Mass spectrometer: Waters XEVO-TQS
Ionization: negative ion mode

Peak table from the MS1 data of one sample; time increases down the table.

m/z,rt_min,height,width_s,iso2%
117.025,8.41,3.2e6,24,-
172.660,8.41,3.1e6,21,-
117.153,8.41,2.9e6,16,-
141.289,8.41,1.5e6,18,-
174.773,8.41,1.4e6,18,-
99.802,8.41,9.2e5,18,-
304.924,8.41,8.2e5,29,-
196.156,8.41,6.2e5,18,-
201.086,8.41,5.5e5,29,-
172.532,8.45,2.5e6,29,-
255.566,8.45,1.1e6,16,-
208.640,8.45,6.8e5,47,-
283.158,8.45,6.8e5,29,-
172.724,8.49,3.0e6,26,-
194.427,8.49,1.7e6,18,-
194.363,8.49,1.5e6,29,-
155.438,8.49,5.5e5,26,-
195.068,8.54,2.7e6,13,-
216.514,8.54,1.9e6,13,-
117.281,8.54,1.8e6,13,-
197.116,8.54,1.2e6,13,-
82.708,8.54,8.1e5,32,-
254.798,8.54,6.0e5,21,-
255.246,8.58,1.1e6,13,-
195.900,8.58,9.1e5,24,-
119.137,8.58,8.7e5,34,-
336.740,8.63,1.5e6,13,-
336.868,8.63,9.8e5,21,-
167.218,8.63,7.5e5,29,-
208.960,8.63,5.3e5,16,-
336.548,8.67,8.6e5,34,-
221.124,8.67,6.3e5,24,-
76.817,8.67,4.8e5,18,-
95.192,8.71,2.8e6,18,-
94.744,8.71,2.7e6,16,-
141.225,8.71,1.3e6,71,-
140.649,8.71,1.3e6,21,-
141.161,8.71,1.3e6,32,-
225.221,8.71,8.4e5,18,-
105.948,8.71,6.5e5,16,-
118.817,8.71,6.4e5,45,-
217.347,8.76,1.6e6,16,-
220.932,8.76,8.2e5,11,-
337.316,8.76,7.2e5,24,-
255.758,8.76,3.6e5,24,-
95.320,8.80,1.6e6,26,-
272.851,8.80,9.4e5,26,-
197.052,8.80,9.0e5,21,-
173.877,8.80,8.8e5,32,-
274.067,8.80,8.6e5,16,-
406.964,8.80,6.3e5,34,-
336.420,8.85,1.2e6,32,-
155.246,8.85,1.0e6,16,-
141.353,8.85,8.8e5,18,-
335.844,8.85,6.1e5,32,-
232.455,8.85,5.9e5,29,-
95.961,8.89,1.2e6,24,-
272.787,8.89,6.4e5,26,-
173.749,8.89,6.0e5,61,-
194.876,8.93,3.2e6,21,-
195.004,8.93,2.9e6,24,-
116.704,8.93,2.2e6,45,-
157.039,8.93,1.5e6,18,-
195.260,8.93,1.5e6,24,-
233.160,8.93,1.2e6,29,-
114.784,8.93,5.1e5,16,-
96.985,8.98,1.1e6,21,-
203.006,8.98,1.0e6,18,-
66.061,8.98,7.8e5,45,-
118.689,8.98,7.5e5,29,-
196.988,9.02,2.1e6,16,-
140.585,9.02,1.8e6,24,-
196.924,9.02,1.3e6,37,-
258.959,9.02,1.1e6,18,-
259.151,9.02,1.0e6,24,-
196.540,9.02,8.0e5,47,-
197.372,9.02,6.4e5,18,-
164.914,9.02,6.2e5,32,-
119.393,9.02,5.5e5,18,-
117.089,9.06,4.2e6,11,-
195.196,9.06,2.8e6,16,-
286.871,9.06,8.8e5,26,-
117.345,9.06,8.4e5,42,-
304.604,9.06,8.4e5,21,-
119.265,9.06,7.9e5,26,-
109.086,9.06,6.9e5,18,-
336.868,9.11,1.5e6,13,-
217.411,9.11,7.2e5,16,-
304.668,9.11,7.2e5,34,-
274.452,9.11,6.4e5,16,-
109.150,9.11,6.2e5,26,-
116.128,9.11,4.8e5,16,-
286.999,9.11,4.3e5,24,-
116.961,9.15,2.4e6,71,-
95.256,9.15,2.2e6,13,-
166.642,9.15,1.7e6,16,-
141.289,9.15,1.3e6,21,-
255.566,9.15,9.5e5,24,-
118.625,9.15,8.6e5,37,-
254.990,9.15,7.1e5,37,-
208.896,9.15,5.6e5,26,-
217.219,9.20,2.1e6,26,-
140.905,9.20,1.6e6,24,-
336.356,9.20,1.2e6,16,-
208.832,9.20,1.1e6,18,-
259.023,9.20,9.8e5,21,-
94.488,9.20,9.7e5,11,-
209.024,9.20,7.6e5,21,-
337.060,9.24,1.8e6,24,-
192.891,9.24,9.4e5,24,-
167.282,9.24,8.8e5,45,-
208.768,9.24,8.2e5,21,-
274.067,9.24,6.7e5,26,-
172.852,9.28,3.7e6,53,-
174.581,9.28,1.4e6,34,-
97.113,9.28,1.0e6,40,-
119.009,9.28,8.6e5,26,-
119.201,9.28,7.4e5,13,-
162.993,9.28,5.6e5,16,-
132.646,9.28,4.4e5,13,-
273.619,9.33,6.4e5,13,-
169.075,9.33,5.4e5,24,-
256.398,9.33,5.0e5,26,-
134.759,9.37,9.5e5,16,-
282.902,9.37,8.1e5,16,-
116.576,9.42,2.4e6,16,-
232.839,9.42,1.1e6,34,-
232.519,9.42,1.1e6,26,-
167.346,9.42,8.0e5,34,-
283.030,9.42,5.9e5,24,-
214.722,9.42,5.2e5,18,-
336.996,9.46,2.3e6,8,-
174.965,9.46,1.7e6,50,-
154.606,9.46,1.6e6,24,-
197.180,9.46,1.5e6,13,-
336.804,9.46,1.4e6,16,-
118.817,9.46,1.0e6,108,-
216.514,9.46,9.7e5,42,-
196.028,9.46,9.4e5,45,-
65.613,9.46,8.1e5,29,-
156.911,9.46,7.9e5,37,-
65.741,9.46,6.7e5,18,-
258.895,9.46,6.1e5,29,-
172.596,9.50,2.6e6,42,-
154.990,9.50,1.9e6,37,-
137.128,9.50,1.8e6,24,-
166.578,9.50,1.2e6,42,-
166.962,9.50,1.2e6,29,-
258.831,9.50,8.0e5,29,-
274.772,9.50,7.9e5,16,-
174.517,9.50,5.5e5,32,-
166.514,9.55,1.3e6,18,-
196.860,9.55,1.3e6,11,-
217.283,9.55,1.1e6,50,-
337.252,9.55,1.1e6,69,-
259.023,9.55,1.0e6,13,-
156.719,9.55,1.0e6,24,-
149.868,9.55,6.2e5,26,-
254.734,9.55,5.8e5,16,-
65.677,9.59,1.3e6,16,-
174.645,9.64,1.6e6,24,-
232.967,9.64,1.5e6,18,-
235.016,9.64,1.1e6,21,-
220.740,9.64,9.1e5,47,-
254.926,9.64,7.5e5,34,-
165.106,9.64,7.3e5,16,-
292.953,9.64,6.9e5,40,-
293.145,9.64,6.3e5,29,-
348.775,9.64,5.9e5,45,-
220.612,9.64,4.7e5,18,-
155.054,9.68,2.1e6,29,-
154.670,9.68,2.0e6,37,-
216.771,9.68,1.9e6,13,-
154.926,9.68,1.5e6,29,-
154.478,9.68,1.1e6,29,-
255.054,9.68,8.0e5,26,-
209.088,9.68,6.4e5,32,-
336.740,9.72,2.1e6,16,-
233.096,9.72,1.8e6,18,-
233.224,9.72,1.8e6,26,-
336.484,9.72,1.4e6,37,-
166.770,9.72,1.4e6,45,-
337.188,9.72,1.3e6,26,-
196.732,9.72,1.1e6,16,-
194.876,9.77,3.6e6,11,-
217.219,9.77,1.5e6,13,-
175.093,9.77,1.4e6,26,-
200.958,9.77,1.1e6,21,-
386.736,9.77,5.9e5,13,-
194.619,9.81,3.1e6,16,-
154.862,9.81,2.4e6,29,-
232.775,9.81,2.1e6,13,-
259.087,9.81,1.8e6,21,-
217.347,9.81,1.2e6,26,-
119.137,9.81,9.8e5,32,-
208.832,9.81,6.9e5,13,-
274.067,9.81,4.8e5,21,-
175.029,9.86,1.9e6,13,-
336.420,9.86,1.5e6,16,-
155.118,9.86,1.5e6,34,-
232.519,9.86,1.4e6,8,-
155.182,9.86,1.3e6,18,-
173.364,9.86,1.0e6,55,-
155.310,9.86,9.4e5,16,-
119.265,9.86,8.5e5,16,-
164.978,9.86,7.8e5,21,-
258.575,9.86,7.7e5,32,-
195.836,9.86,6.0e5,21,-
156.783,9.86,4.8e5,29,-
97.113,9.90,1.0e6,26,-
96.985,9.90,7.7e5,58,-
105.948,9.90,6.4e5,21,-
235.080,9.90,5.8e5,21,-
95.128,9.94,2.7e6,16,-
166.834,9.94,2.5e6,11,-
166.898,9.94,1.7e6,13,-
167.026,9.94,1.7e6,16,-
336.676,9.94,1.7e6,26,-
266.961,9.94,1.1e6,16,-
118.753,9.94,1.1e6,32,-
220.932,9.94,1.0e6,21,-
137.064,9.94,7.6e5,16,-
173.685,9.94,6.8e5,18,-
194.363,9.94,6.7e5,18,-
140.521,9.94,5.0e5,24,-
336.612,9.99,1.8e6,16,-
155.246,9.99,1.6e6,32,-
197.116,9.99,1.4e6,21,-
272.851,9.99,1.2e6,24,-
208.768,9.99,1.0e6,16,-
292.825,9.99,7.0e5,40,-
244.811,9.99,4.4e5,40,-
153.006,9.99,4.4e5,21,-
96.857,9.99,3.2e5,21,-
293.081,10.03,8.8e5,32,-
158.768,10.03,6.7e5,13,-
194.940,10.07,3.2e6,24,-
116.704,10.07,2.6e6,32,-
174.517,10.07,9.1e5,24,-
196.540,10.07,5.4e5,21,-
172.532,10.12,2.8e6,34,-
196.796,10.12,1.4e6,21,-
208.896,10.12,1.1e6,16,-
141.289,10.12,1.0e6,18,-
254.990,10.12,8.5e5,37,-
173.877,10.12,7.7e5,24,-
208.960,10.12,7.4e5,24,-
259.151,10.12,7.3e5,21,-
234.824,10.12,5.1e5,16,-
116.961,10.16,1.9e6,29,-
95.256,10.16,1.7e6,84,-
289.176,10.16,9.8e5,18,-
173.941,10.16,9.2e5,29,-
137.000,10.16,7.3e5,24,-
134.183,10.16,4.5e5,26,-
116.897,10.21,2.9e6,32,-
258.703,10.21,8.9e5,71,-
292.569,10.21,7.2e5,21,-
174.197,10.21,6.5e5,21,-
172.788,10.25,3.6e6,47,-
116.833,10.25,2.7e6,21,-
140.841,10.25,2.4e6,11,-
172.468,10.25,2.3e6,18,-
141.161,10.25,1.9e6,16,-
196.732,10.25,1.6e6,18,-
140.905,10.25,1.6e6,45,-
336.548,10.25,1.3e6,55,-
258.767,10.25,1.1e6,26,-
119.073,10.25,8.8e5,95,-
259.087,10.25,7.7e5,16,-
179.190,10.25,7.2e5,21,-
73.040,10.25,7.0e5,32,-
174.005,10.25,6.9e5,11,-
272.979,10.25,6.7e5,26,-
96.089,10.25,6.4e5,18,-
172.660,10.29,4.1e6,24,-
94.872,10.29,3.2e6,18,-
94.936,10.29,2.8e6,55,-
140.777,10.29,1.9e6,11,-
116.640,10.29,1.7e6,29,-
118.625,10.29,8.2e5,32,-
96.601,10.29,7.8e5,21,-
208.640,10.29,7.7e5,24,-
273.171,10.29,5.2e5,18,-
232.967,10.34,2.1e6,16,-
233.224,10.34,1.2e6,40,-
233.288,10.34,1.1e6,21,-
168.947,10.34,7.9e5,37,-
173.236,10.38,2.6e6,24,-
117.217,10.38,2.0e6,47,-
233.160,10.38,1.9e6,32,-
232.903,10.38,1.3e6,40,-
234.888,10.38,1.2e6,11,-
195.900,10.38,7.2e5,42,-
255.950,10.38,4.4e5,24,-
58.506,10.43,4.2e6,16,-
196.924,10.43,2.1e6,21,-
172.404,10.43,1.8e6,24,-
140.585,10.43,1.5e6,21,-
116.448,10.43,1.5e6,18,-
166.642,10.43,1.3e6,18,-
118.689,10.43,1.0e6,32,-
286.679,10.43,1.0e6,21,-
292.953,10.43,6.4e5,37,-
214.914,10.43,5.0e5,18,-
154.478,10.47,7.1e5,63,-
234.952,10.47,7.0e5,21,-
292.633,10.47,6.4e5,24,-
117.281,10.51,2.1e6,16,-
197.052,10.51,2.0e6,18,-
141.289,10.51,1.3e6,32,-
119.009,10.51,1.1e6,92,-
173.749,10.51,6.6e5,32,-
273.043,10.51,6.0e5,21,-
242.186,10.51,5.2e5,26,-
195.004,10.56,2.8e6,11,-
196.988,10.56,1.7e6,16,-
154.606,10.56,1.5e6,18,-
156.911,10.56,1.2e6,37,-
195.836,10.56,1.1e6,24,-
61.835,10.56,9.3e5,16,-
174.645,10.56,7.1e5,16,-
286.743,10.56,6.9e5,18,-
336.996,10.60,2.0e6,26,-
337.188,10.60,1.4e6,42,-
118.945,10.60,1.3e6,16,-
304.924,10.60,9.9e5,32,-
119.201,10.60,9.1e5,34,-
198.013,10.60,9.0e5,18,-
370.988,10.60,8.4e5,16,-
305.052,10.60,6.5e5,29,-
232.519,10.60,6.5e5,24,-
236.937,10.60,6.1e5,21,-
257.743,10.60,5.5e5,21,-
94.680,10.65,2.7e6,37,-
95.320,10.65,2.1e6,50,-
336.868,10.65,1.5e6,13,-
257.359,10.65,9.5e5,53,-
94.424,10.65,5.7e5,24,-
96.729,10.65,4.7e5,21,-
172.852,10.69,4.3e6,29,-
154.862,10.69,1.7e6,11,-
232.455,10.69,1.4e6,29,-
175.029,10.69,1.2e6,32,-
292.761,10.69,1.1e6,37,-
175.221,10.69,1.0e6,61,-
254.798,10.69,1.0e6,32,-
292.441,10.69,7.6e5,21,-
167.090,10.73,1.6e6,37,-
256.975,10.73,1.2e6,29,-
95.064,10.78,2.7e6,21,-
293.145,10.78,1.2e6,24,-
233.096,10.78,1.2e6,55,-
293.017,10.78,1.2e6,34,-
166.450,10.78,1.1e6,16,-
140.649,10.78,1.1e6,21,-
255.118,10.78,1.0e6,24,-
196.604,10.78,1.0e6,13,-
216.514,10.78,6.8e5,32,-
173.685,10.78,6.6e5,18,-
255.246,10.78,5.2e5,45,-
337.124,10.82,1.7e6,24,-
232.775,10.82,1.6e6,32,-
336.804,10.82,1.5e6,21,-
336.612,10.82,1.4e6,32,-
154.542,10.82,1.3e6,37,-
133.158,10.82,7.6e5,37,-
208.832,10.87,1.1e6,16,-
292.889,10.87,8.3e5,61,-
208.768,10.87,8.3e5,21,-
132.966,10.87,6.5e5,16,-
209.024,10.87,6.0e5,34,-
336.420,10.91,1.7e6,18,-
336.484,10.91,1.7e6,32,-
194.491,10.91,1.6e6,24,-
194.427,10.91,1.5e6,11,-
172.468,10.91,1.4e6,21,-
232.647,10.91,1.2e6,13,-
133.030,10.91,7.9e5,18,-
221.124,10.91,7.5e5,63,-
244.811,10.91,7.3e5,16,-
293.081,10.91,6.9e5,24,-
282.902,10.91,5.7e5,26,-
173.108,10.95,3.3e6,13,-
95.128,10.95,3.0e6,29,-
172.596,10.95,2.8e6,21,-
194.812,10.95,2.7e6,29,-
194.748,10.95,2.3e6,26,-
336.996,10.95,2.3e6,13,-
232.903,10.95,2.0e6,16,-
337.060,10.95,1.7e6,55,-
232.711,10.95,1.5e6,16,-
166.898,10.95,1.5e6,26,-
337.444,10.95,1.5e6,16,-
233.031,10.95,1.3e6,55,-
336.548,10.95,1.2e6,18,-
336.356,10.95,1.0e6,16,-
149.100,10.95,5.7e5,24,-
267.346,10.95,4.4e5,26,-
116.704,11.00,2.9e6,24,-
